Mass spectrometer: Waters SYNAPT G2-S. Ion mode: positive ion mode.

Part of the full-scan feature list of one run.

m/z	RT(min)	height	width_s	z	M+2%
145.1057	2.17	1.8e2	28	-	-
140.9611	2.17	1.7e2	32	-	-
182.9620	2.17	1.7e2	36	-	-
231.1208	2.24	1.6e3	12	-	-
327.2016	2.24	1.4e3	21	-	-
459.2823	2.24	1.0e3	28	-	-
171.0997	2.24	8.8e2	25	-	-
275.1480	2.24	8.0e2	16	-	-
267.1197	2.24	5.7e2	36	-	-
211.0951	2.24	5.0e2	28	-	-
213.0742	2.24	4.8e2	23	-	-
307.8598	2.24	3.6e2	44	-	-
263.9040	2.24	3.2e2	69	-	-
149.0238	2.24	2.8e2	68	-	-
192.9265	2.24	2.3e2	31	-	-
169.0847	2.24	2.1e2	56	-	-
158.0965	2.24	1.8e2	28	-	-
377.2135	2.30	9.7e2	23	-	-
179.0654	2.30	4.9e2	20	-	-
257.1020	2.30	4.2e2	16	-	-
251.9046	2.30	3.9e2	76	-	-
195.0998	2.30	3.7e2	36	-	-
784.3999	2.30	3.5e2	20	-	-
234.9439	2.30	2.6e2	40	-	-
385.8436	2.30	2.4e2	33	-	-
161.0969	2.30	2.1e2	71	-	-
158.0027	2.30	1.7e2	61	-	-
113.9404	2.30	1.7e2	36	-	-
223.0942	2.38	1.6e3	15	-	-
245.1364	2.38	1.1e3	28	-	-
133.0863	2.38	1.1e3	28	-	-
177.1127	2.38	8.8e2	44	-	-
653.8302	2.38	5.3e2	15	-	-
239.9563	2.38	2.4e2	28	-	-
784.1911	2.38	2.0e2	15	-	-
569.3152	2.44	1.3e3	33	-	-
227.0898	2.44	1.0e3	36	-	-
457.1794	2.44	7.3e2	23	-	-
135.9923	2.44	5.1e2	91	-	-
199.0953	2.44	3.6e2	44	-	-
296.9054	2.44	3.0e2	33	-	-
210.0811	2.44	2.8e2	23	-	-
206.9484	2.44	2.3e2	109	-	-
181.0542	2.44	2.0e2	28	-	-
303.1776	2.50	8.4e2	15	-	-
117.9595	2.50	5.6e2	44	-	-
114.9638	2.50	5.4e2	97	-	-
140.9951	2.50	3.5e2	53	-	-
273.1293	2.50	2.8e2	36	-	-
283.1141	2.50	2.7e2	28	-	-
650.8298	2.50	2.3e2	31	-	-
199.9429	2.50	2.3e2	31	-	-
331.8859	2.50	2.2e2	44	-	-
291.8628	2.50	2.2e2	36	-	-
133.0644	2.50	1.8e2	53	-	-
123.0812	2.58	1.1e3	20	-	-
231.0610	2.58	9.5e2	41	-	-
184.8856	2.58	9.4e2	293	-	-
125.9867	2.58	9.0e2	249	-	-
347.2032	2.58	9.0e2	16	-	-
240.0074	2.58	7.4e2	32	-	-
335.9957	2.58	6.8e2	40	-	-
225.0437	2.58	6.3e2	36	-	-
258.0190	2.58	4.1e2	36	-	-
194.0044	2.58	3.0e2	23	-	-
109.9697	2.58	3.0e2	180	-	-
402.8083	2.58	2.6e2	44	-	-
241.0159	2.58	2.1e2	41	-	-
221.0775	2.58	1.9e2	31	-	-
131.9308	2.58	1.8e2	20	-	-
429.2394	2.58	1.7e2	25	-	-
302.9178	2.63	1.2e3	25	-	-
304.9158	2.63	1.2e3	16	-	-
227.1283	2.63	7.4e2	16	-	-
357.8977	2.63	6.0e2	23	-	-
197.9098	2.63	5.2e2	28	-	-
310.9373	2.63	3.4e2	97	-	-
230.8898	2.63	3.1e2	69	-	-
341.9033	2.63	3.0e2	16	-	-
385.8373	2.63	2.9e2	40	-	-
162.9381	2.63	2.5e2	25	-	-
218.8669	2.63	2.4e2	105	-	-
275.8873	2.63	2.1e2	41	-	-
333.1891	2.71	9.8e2	21	-	-
259.1516	2.71	8.9e2	16	-	-
391.2302	2.71	8.4e2	16	-	-
271.1160	2.71	6.1e2	43	-	-
179.9906	2.71	4.8e2	120	-	-
297.1667	2.71	2.3e2	36	-	-
458.9006	2.71	1.8e2	21	-	-
171.1498	2.77	6.6e2	63	-	-
435.2539	2.77	4.8e2	23	-	-
316.9925	2.77	4.6e2	16	-	-
288.9219	2.77	3.0e2	69	-	-
216.9333	2.77	2.7e2	33	-	-
363.8649	2.77	1.8e2	20	-	-
125.9725	2.77	1.6e2	40	-	-
327.0733	2.85	8.9e2	16	-	-
156.8906	2.85	7.7e2	272	-	-
314.9970	2.85	7.3e2	20	-	-
